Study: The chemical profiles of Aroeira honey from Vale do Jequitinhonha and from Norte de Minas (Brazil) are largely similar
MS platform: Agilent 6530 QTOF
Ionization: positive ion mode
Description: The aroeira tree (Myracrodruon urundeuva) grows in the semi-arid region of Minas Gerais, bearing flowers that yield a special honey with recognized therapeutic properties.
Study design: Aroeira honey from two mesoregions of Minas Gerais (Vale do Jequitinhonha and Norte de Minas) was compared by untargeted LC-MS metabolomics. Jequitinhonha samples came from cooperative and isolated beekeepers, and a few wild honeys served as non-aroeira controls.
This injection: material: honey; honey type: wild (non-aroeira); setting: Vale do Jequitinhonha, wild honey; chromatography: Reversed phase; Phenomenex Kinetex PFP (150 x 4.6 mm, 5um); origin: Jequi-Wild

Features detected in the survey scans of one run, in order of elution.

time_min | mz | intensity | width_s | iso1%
9.49 | 111.091 | 9.5e2 | 10 | -
9.50 | 407.191 | 2.3e3 | 5 | -
9.50 | 571.232 | 1.2e3 | 5 | -
9.50 | 110.070 | 1.2e3 | 12 | -
9.51 | 120.953 | 1.2e3 | 6 | -
9.51 | 571.241 | 1.0e3 | 6 | -
9.51 | 158.154 | 1.0e3 | 14 | -
9.51 | 257.131 | 9.9e2 | 5 | -
9.52 | 188.073 | 1.6e3 | 7 | -
9.52 | 124.037 | 1.5e3 | 5 | -
9.52 | 265.022 | 1.3e3 | 11 | -
9.52 | 411.158 | 1.3e3 | 5 | -
9.53 | 110.072 | 1.4e3 | 7 | -
9.54 | 218.082 | 1.4e3 | 3 | -
9.54 | 170.997 | 1.2e3 | 18 | -
9.54 | 216.124 | 1.1e3 | 7 | -
9.55 | 351.103 | 1.6e3 | 4 | -
9.55 | 289.126 | 1.2e3 | 10 | -
9.55 | 161.059 | 1.2e3 | 13 | -
9.56 | 413.174 | 1.2e3 | 5 | -
9.56 | 399.124 | 9.7e2 | 4 | -
9.57 | 321.095 | 3.8e3 | 8 | 25
9.57 | 120.046 | 2.7e3 | 5 | -
9.57 | 285.124 | 1.8e3 | 5 | -
9.57 | 240.139 | 1.5e3 | 4 | -
9.58 | 234.016 | 1.3e3 | 4 | -
9.58 | 274.002 | 1.1e3 | 6 | -
9.59 | 309.124 | 2.0e3 | 6 | -
9.59 | 349.098 | 1.7e3 | 31 | -
9.59 | 207.032 | 1.2e3 | 48 | -
9.59 | 136.076 | 2.4e3 | 4 | -
9.59 | 389.177 | 2.2e3 | 7 | -
9.59 | 251.103 | 1.4e3 | 3 | -
9.59 | 399.129 | 1.4e3 | 20 | -
9.60 | 138.066 | 3.9e3 | 4 | -
9.60 | 313.120 | 1.4e3 | 4 | -
9.61 | 273.122 | 1.5e3 | 5 | -
9.61 | 315.157 | 1.1e3 | 4 | -
9.61 | 418.148 | 1.1e3 | 4 | -
9.61 | 272.091 | 9.8e2 | 3 | -
9.62 | 209.079 | 1.3e3 | 6 | -
9.62 | 138.965 | 1.1e3 | 20 | -
9.62 | 218.116 | 9.7e2 | 4 | -
9.63 | 116.977 | 2.1e3 | 37 | -
9.63 | 261.129 | 1.6e3 | 13 | -
9.63 | 129.101 | 1.3e3 | 7 | -
9.63 | 131.163 | 1.1e3 | 5 | -
9.64 | 319.174 | 2.7e3 | 5 | -
9.64 | 147.116 | 1.9e3 | 5 | -
9.64 | 123.115 | 1.8e3 | 5 | -
9.64 | 273.127 | 1.5e3 | 6 | -
9.64 | 260.091 | 1.3e3 | 6 | -
9.64 | 145.101 | 1.3e3 | 4 | -
9.64 | 467.144 | 1.2e3 | 4 | -
9.64 | 147.066 | 9.8e2 | 5 | -
9.65 | 347.121 | 1.6e3 | 6 | -
9.65 | 105.070 | 1.5e3 | 10 | -
9.65 | 171.116 | 1.5e3 | 4 | -
9.65 | 158.998 | 1.4e3 | 7 | -
9.65 | 163.111 | 1.0e3 | 3 | -
9.65 | 345.153 | 1.9e3 | 4 | -
9.65 | 214.181 | 1.4e3 | 6 | -
9.65 | 364.165 | 1.3e3 | 5 | -
9.65 | 109.075 | 1.2e3 | 40 | -
9.65 | 305.155 | 1.1e3 | 8 | -
9.66 | 123.081 | 2.3e3 | 10 | -
9.66 | 461.125 | 1.9e3 | 4 | 26
9.66 | 276.181 | 1.8e3 | 4 | -
9.66 | 330.171 | 1.5e3 | 4 | -
9.66 | 223.097 | 1.0e3 | 6 | -
9.67 | 158.096 | 2.6e3 | 5 | -
9.67 | 155.107 | 1.6e3 | 5 | -
9.67 | 170.060 | 1.5e3 | 5 | -
9.67 | 149.060 | 1.5e3 | 7 | -
9.67 | 179.035 | 1.4e3 | 5 | -
9.67 | 261.125 | 1.3e3 | 5 | -
9.67 | 141.959 | 1.3e3 | 16 | -
9.67 | 301.194 | 1.2e3 | 4 | -
9.67 | 263.124 | 1.1e3 | 4 | -
9.67 | 311.140 | 9.5e2 | 14 | -
9.68 | 284.112 | 2.1e3 | 39 | -
9.68 | 335.099 | 1.5e3 | 3 | -
9.68 | 162.113 | 1.4e3 | 2 | -
9.68 | 120.954 | 1.2e3 | 26 | -
9.68 | 214.086 | 1.2e3 | 6 | -
9.69 | 188.071 | 2.6e3 | 8 | -
9.69 | 248.128 | 2.5e3 | 4 | -
9.69 | 100.933 | 1.7e3 | 36 | -
9.70 | 181.077 | 2.6e3 | 5 | -
9.70 | 136.113 | 1.2e3 | 21 | -
9.70 | 223.063 | 1.1e3 | 5 | -
9.70 | 317.157 | 1.0e3 | 3 | -
9.70 | 303.139 | 2.0e3 | 9 | -
9.70 | 126.092 | 1.1e3 | 4 | -
9.71 | 199.087 | 3.5e3 | 4 | -
9.71 | 265.026 | 1.4e3 | 10 | -
9.71 | 126.968 | 1.1e3 | 38 | -
9.72 | 267.113 | 2.6e3 | 10 | -
9.72 | 315.154 | 1.6e3 | 17 | -
9.72 | 399.123 | 1.3e3 | 10 | -
9.72 | 134.941 | 1.1e3 | 4 | -
9.72 | 262.145 | 1.1e3 | 5 | -
9.73 | 167.034 | 1.6e3 | 49 | -
9.73 | 489.196 | 1.4e3 | 13 | -
9.74 | 347.084 | 2.3e3 | 10 | -
9.74 | 163.041 | 1.1e3 | 4 | -
9.74 | 216.066 | 1.1e3 | 8 | -
9.75 | 116.107 | 1.1e3 | 7 | -
9.75 | 289.125 | 1.1e3 | 8 | -
9.75 | 368.169 | 9.7e2 | 5 | -
9.75 | 391.284 | 2.5e3 | 68 | 29
9.75 | 267.063 | 1.9e3 | 13 | -
9.75 | 135.043 | 1.0e3 | 9 | -
9.75 | 234.147 | 9.8e2 | 12 | -
9.76 | 349.139 | 1.3e3 | 5 | -
9.76 | 170.998 | 1.1e3 | 11 | -
9.76 | 441.292 | 1.1e3 | 4 | -
9.76 | 135.117 | 1.0e3 | 8 | -
9.76 | 446.796 | 9.5e2 | 18 | -
9.77 | 351.100 | 1.7e3 | 19 | -
9.78 | 265.144 | 2.9e3 | 5 | -
9.78 | 331.129 | 2.4e3 | 21 | -
9.78 | 149.057 | 1.5e3 | 4 | -
9.79 | 211.131 | 2.0e3 | 5 | -
9.79 | 303.138 | 1.8e3 | 5 | -
9.79 | 149.096 | 1.4e3 | 7 | -
9.79 | 121.098 | 1.2e3 | 8 | -
9.80 | 425.159 | 2.3e3 | 4 | -
9.80 | 139.112 | 2.2e3 | 4 | -
9.80 | 249.110 | 2.2e3 | 7 | -
9.80 | 315.156 | 1.5e3 | 4 | -
9.80 | 349.181 | 1.0e3 | 8 | -
9.80 | 216.123 | 1.0e3 | 5 | -
9.80 | 153.140 | 9.6e2 | 3 | -
9.81 | 415.254 | 2.5e3 | 4 | 25
9.81 | 349.185 | 1.1e3 | 7 | -
9.81 | 432.282 | 2.1e3 | 4 | -
9.81 | 244.114 | 1.9e3 | 4 | -
9.82 | 351.103 | 3.1e3 | 6 | 25
9.82 | 371.167 | 2.8e3 | 11 | -
9.82 | 439.158 | 2.1e3 | 5 | -
9.83 | 229.097 | 1.3e3 | 3 | -
9.83 | 239.084 | 1.1e3 | 3 | -
9.84 | 225.104 | 2.2e3 | 5 | -
9.84 | 411.196 | 1.6e3 | 14 | -
9.84 | 188.070 | 1.3e3 | 11 | -
9.84 | 139.075 | 1.0e3 | 3 | -
9.85 | 163.113 | 2.6e3 | 10 | -
9.85 | 316.190 | 2.0e3 | 7 | -
9.85 | 382.148 | 1.2e3 | 39 | -
9.85 | 362.115 | 1.1e3 | 4 | -
9.85 | 152.981 | 9.5e2 | 14 | -
9.86 | 123.082 | 1.5e3 | 11 | -
9.86 | 326.142 | 9.7e2 | 6 | -
9.86 | 261.128 | 1.3e3 | 9 | -
9.86 | 123.117 | 1.0e3 | 12 | -
9.86 | 122.968 | 1.0e3 | 4 | -
9.87 | 357.150 | 1.9e3 | 5 | -
9.87 | 363.114 | 1.4e3 | 10 | -
9.87 | 110.070 | 1.3e3 | 25 | -
9.87 | 128.107 | 1.1e3 | 9 | -
9.88 | 297.240 | 2.9e3 | 14 | 25
9.88 | 329.172 | 2.2e3 | 18 | -
9.88 | 161.060 | 2.1e3 | 23 | -
9.88 | 279.161 | 1.7e3 | 18 | -
9.88 | 130.066 | 1.4e3 | 10 | -
9.88 | 124.038 | 1.1e3 | 7 | -
9.88 | 177.164 | 1.1e3 | 4 | -
9.88 | 105.033 | 1.0e3 | 5 | -
9.89 | 451.215 | 2.3e3 | 4 | -
9.89 | 315.157 | 2.2e3 | 4 | -
9.89 | 579.291 | 1.1e3 | 4 | -
9.90 | 158.096 | 1.6e3 | 5 | -
9.90 | 289.124 | 9.8e2 | 8 | -
9.91 | 137.060 | 1.4e3 | 7 | -
9.91 | 174.055 | 1.1e3 | 6 | -
9.92 | 109.065 | 1.1e3 | 4 | -
9.92 | 355.194 | 1.1e3 | 5 | -
9.92 | 162.113 | 1.0e3 | 15 | -
9.92 | 217.106 | 1.4e3 | 13 | -
9.92 | 237.107 | 1.3e3 | 6 | -
9.92 | 145.176 | 1.1e3 | 7 | -
9.92 | 153.054 | 1.1e3 | 4 | -
9.93 | 307.115 | 3.9e3 | 6 | 27
9.93 | 121.101 | 2.3e3 | 5 | -
9.93 | 210.117 | 2.0e3 | 7 | -
9.93 | 145.101 | 1.9e3 | 6 | -
9.93 | 119.086 | 1.3e3 | 13 | -
9.93 | 125.096 | 1.2e3 | 11 | -
9.93 | 136.113 | 1.2e3 | 17 | -
9.93 | 251.090 | 1.2e3 | 6 | -
9.93 | 165.091 | 1.1e3 | 3 | -
9.93 | 372.223 | 9.7e2 | 4 | -
9.94 | 227.128 | 2.7e3 | 4 | -
9.94 | 943.989 | 1.3e3 | 29 | -
9.94 | 477.816 | 1.1e3 | 4 | -
9.94 | 181.085 | 9.8e2 | 4 | -
9.95 | 167.107 | 3.5e3 | 4 | -
9.95 | 271.092 | 1.6e3 | 4 | -
9.95 | 325.273 | 1.4e3 | 8 | -
